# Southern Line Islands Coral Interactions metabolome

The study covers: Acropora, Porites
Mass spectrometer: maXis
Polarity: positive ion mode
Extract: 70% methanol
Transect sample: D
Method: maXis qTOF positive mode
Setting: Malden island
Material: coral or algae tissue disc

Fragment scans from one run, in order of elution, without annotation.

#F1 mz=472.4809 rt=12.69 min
m/z (Th)	Int.
116.056	20
158.964	20
172.114	30
226.958	16
251.131	20
286.154	14
313.103	13
377.233	13
403.325	16
416.356	15
417.291	16
441.247	13
451.664	13
472.488	100

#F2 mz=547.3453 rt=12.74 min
m/z (Th)	Int.
133.084	27
167.087	32
181.052	27
224.103	27
235.130	42
375.244	44
445.299	29
445.356	30
509.546	47
545.268	27
545.382	100
545.428	89
545.444	81
547.340	70

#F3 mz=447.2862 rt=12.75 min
m/z (Th)	Int.
107.968	19
158.965	30
183.063	19
193.085	22
204.098	18
273.131	23
315.749	19
335.182	20
347.203	21
387.252	25
445.255	38
445.284	100
445.327	48
445.366	85

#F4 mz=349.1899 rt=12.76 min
m/z (Th)	Int.
142.127	45
165.059	43
181.081	47
206.957	50
213.119	43
237.110	42
237.139	74
244.230	44
249.141	75
291.149	62
293.139	77
331.158	41
347.198	64
349.187	100

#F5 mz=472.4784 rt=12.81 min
m/z (Th)	Int.
65.093	48
116.054	68
120.078	42
123.085	45
128.143	56
149.055	45
172.113	100
277.156	44
387.329	65
402.247	43
409.201	43
413.202	60
413.300	51
469.284	50

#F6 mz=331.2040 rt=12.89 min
m/z (Th)	Int.
119.005	54
119.086	53
133.105	90
162.136	53
193.046	53
204.147	56
207.809	100
213.241	56
242.157	57
263.120	61
273.126	67
274.080	86
281.100	74
329.162	59

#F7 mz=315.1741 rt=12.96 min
m/z (Th)	Int.
107.087	76
147.120	38
148.106	65
159.084	46
175.108	54
204.980	46
218.186	49
229.118	59
241.971	40
255.158	59
268.255	62
279.127	65
307.985	44
315.172	100

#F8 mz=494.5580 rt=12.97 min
m/z (Th)	Int.
123.122	18
142.082	20
171.156	19
207.026	19
226.950	100
282.315	22
343.384	18
379.226	18
426.299	33
427.212	25
433.397	21
491.300	33
492.298	25
492.315	25

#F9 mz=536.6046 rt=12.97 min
m/z (Th)	Int.
254.284	37
263.094	14
267.132	14
282.316	25
436.452	13
450.509	13
495.263	23
517.312	14
533.369	14
533.538	18
533.862	13
534.387	14
534.553	22
536.611	100

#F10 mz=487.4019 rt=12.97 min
m/z (Th)	Int.
135.119	21
158.976	25
161.025	21
215.133	25
321.201	26
387.288	33
407.248	23
429.356	28
455.249	21
469.327	21
485.324	56
485.364	28
485.394	41
487.402	100

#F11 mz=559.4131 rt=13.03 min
m/z (Th)	Int.
144.075	22
191.137	20
207.161	20
226.950	73
293.149	22
301.243	23
315.187	21
392.251	20
396.230	22
434.906	20
491.297	24
557.417	51
557.490	100
559.421	50

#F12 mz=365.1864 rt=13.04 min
m/z (Th)	Int.
108.053	50
108.076	45
123.043	43
137.095	43
151.118	40
153.050	43
158.963	100
181.044	37
193.124	42
207.098	49
237.112	40
263.130	38
305.211	38
363.214	100

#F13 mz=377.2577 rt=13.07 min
m/z (Th)	Int.
109.100	26
139.036	31
139.081	25
158.960	29
205.074	26
221.129	30
235.135	31
309.209	27
311.130	27
315.184	28
359.202	26
359.259	26
365.090	35
375.243	100

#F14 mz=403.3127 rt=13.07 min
m/z (Th)	Int.
132.983	33
221.113	36
263.120	83
263.175	39
268.103	38
283.280	41
313.187	34
319.193	37
345.264	43
359.246	34
401.187	36
401.219	51
401.269	43
403.317	100

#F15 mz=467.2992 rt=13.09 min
m/z (Th)	Int.
226.955	55
237.111	63
238.122	55
251.127	59
267.118	69
279.127	52
293.169	94
296.333	49
322.147	43
371.246	44
465.255	100
465.298	69
465.310	71
465.386	49

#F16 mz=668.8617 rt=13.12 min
m/z (Th)	Int.
123.040	21
158.964	54
163.131	34
226.952	61
294.949	33
362.927	36
430.918	100
463.872	28
465.216	24
504.666	22
566.896	26
583.894	22
634.872	26
666.828	24

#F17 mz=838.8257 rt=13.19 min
m/z (Th)	Int.
158.965	9
226.951	75
294.941	22
305.133	8
333.179	8
357.132	6
359.895	6
362.928	92
363.933	11
364.932	7
430.915	100
498.906	27
566.891	13
634.888	9

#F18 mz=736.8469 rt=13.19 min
m/z (Th)	Int.
226.953	100
242.930	20
294.939	22
362.928	20
395.091	16
430.912	41
467.213	18
523.187	16
663.963	15
683.392	16
702.861	24
702.953	16
706.879	17
735.187	17

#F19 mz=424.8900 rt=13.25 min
m/z (Th)	Int.
121.064	35
185.080	37
186.920	40
188.932	40
214.918	87
232.929	100
234.952	35
250.940	60
277.143	46
279.111	42
287.881	38
328.184	40
345.335	35
382.996	35

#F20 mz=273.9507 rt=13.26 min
m/z (Th)	Int.
96.948	24
103.054	20
112.920	23
130.903	26
140.918	22
141.919	22
158.929	100
162.060	29
176.943	25
186.919	30
197.046	20
214.913	60
220.912	20
232.930	20

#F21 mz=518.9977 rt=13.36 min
m/z (Th)	Int.
292.134	72
385.977	60
405.134	63
433.492	64
434.798	68
438.316	67
442.983	64
446.126	64
448.290	65
451.493	68
507.498	74
507.975	96
510.769	67
517.315	100

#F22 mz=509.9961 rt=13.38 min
m/z (Th)	Int.
207.100	75
239.134	75
292.229	69
299.070	71
300.756	68
349.069	76
394.153	97
418.780	71
428.307	93
464.841	78
473.008	78
496.095	100
505.833	98
508.334	91

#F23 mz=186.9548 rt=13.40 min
m/z (Th)	Int.
89.937	32
96.938	34
98.961	100
102.955	36
114.955	33
118.970	42
126.969	55
130.960	40
137.949	30
143.080	32
165.020	34
174.111	33
182.982	33
184.961	32

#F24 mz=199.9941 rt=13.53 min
m/z (Th)	Int.
115.942	33
120.950	52
134.943	41
135.972	31
138.951	45
138.967	46
140.960	100
151.855	37
152.951	29
156.967	36
158.971	53
174.973	56
175.975	28
176.986	49

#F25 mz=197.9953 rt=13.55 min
m/z (Th)	Int.
106.995	33
120.952	33
121.932	42
122.948	72
128.948	45
139.008	44
140.948	37
156.969	66
158.967	49
173.112	36
174.976	100
174.992	38
176.980	62
179.966	39

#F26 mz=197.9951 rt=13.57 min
m/z (Th)	Int.
116.971	38
118.147	24
120.955	31
122.951	34
134.943	24
138.964	74
140.961	88
154.929	24
155.046	31
156.974	68
158.971	24
170.082	31
174.982	100
176.983	55

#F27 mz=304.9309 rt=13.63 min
m/z (Th)	Int.
191.041	45
225.885	56
226.885	45
227.888	58
228.880	46
231.959	47
245.891	51
246.868	53
246.918	57
263.902	100
279.923	53
284.906	44
289.907	63
303.191	47

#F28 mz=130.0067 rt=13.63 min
m/z (Th)	Int.
110.954	100
114.545	52
117.941	100

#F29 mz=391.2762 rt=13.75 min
m/z (Th)	Int.
121.026	32
149.022	100
157.015	36
184.026	34
214.941	35
251.055	41
276.907	36
290.928	33
301.212	36
306.875	38
311.843	32
325.137	40
343.882	37
348.868	36

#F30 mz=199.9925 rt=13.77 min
m/z (Th)	Int.
96.944	28
116.929	27
116.984	35
120.952	25
138.964	100
142.969	26
156.971	25
157.966	27
158.967	90
159.966	28
169.963	25
174.976	70
176.981	41
195.001	25

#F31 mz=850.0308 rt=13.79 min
m/z (Th)	Int.
135.054	42
193.082	45
332.129	29
562.721	30
631.761	44
692.689	25
704.731	24
715.684	25
725.043	30
726.378	46
752.889	27
756.651	24
808.000	100
808.992	28

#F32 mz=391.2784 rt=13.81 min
m/z (Th)	Int.
149.022	100
150.029	27
168.033	25
258.056	22
264.911	23
266.878	25
270.922	23
284.886	25
284.950	31
287.894	27
288.908	25
296.868	25
307.887	23
310.877	23

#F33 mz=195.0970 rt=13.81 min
m/z (Th)	Int.
111.944	42
129.024	57
135.062	59
136.922	45
138.962	100
151.944	42
156.964	80
157.089	51
161.926	46
167.079	49
172.973	49
174.971	77
188.972	43
189.950	49

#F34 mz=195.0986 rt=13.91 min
m/z (Th)	Int.
90.936	36
117.037	35
118.964	39
129.010	57
132.057	34
134.943	37
137.095	42
138.952	40
139.127	43
149.006	35
155.897	38
156.977	56
172.944	36
174.972	100

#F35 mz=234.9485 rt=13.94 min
m/z (Th)	Int.
117.963	56
135.121	50
152.951	52
170.952	60
176.940	47
183.912	71
184.967	48
190.148	59
194.948	49
202.957	46
203.934	100
213.924	48
225.147	46
226.933	54

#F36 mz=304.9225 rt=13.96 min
m/z (Th)	Int.
78.023	58
142.032	59
184.918	45
189.041	53
189.969	46
193.093	47
207.106	45
221.940	87
222.921	57
242.919	48
246.921	87
260.894	58
262.903	51
263.905	100
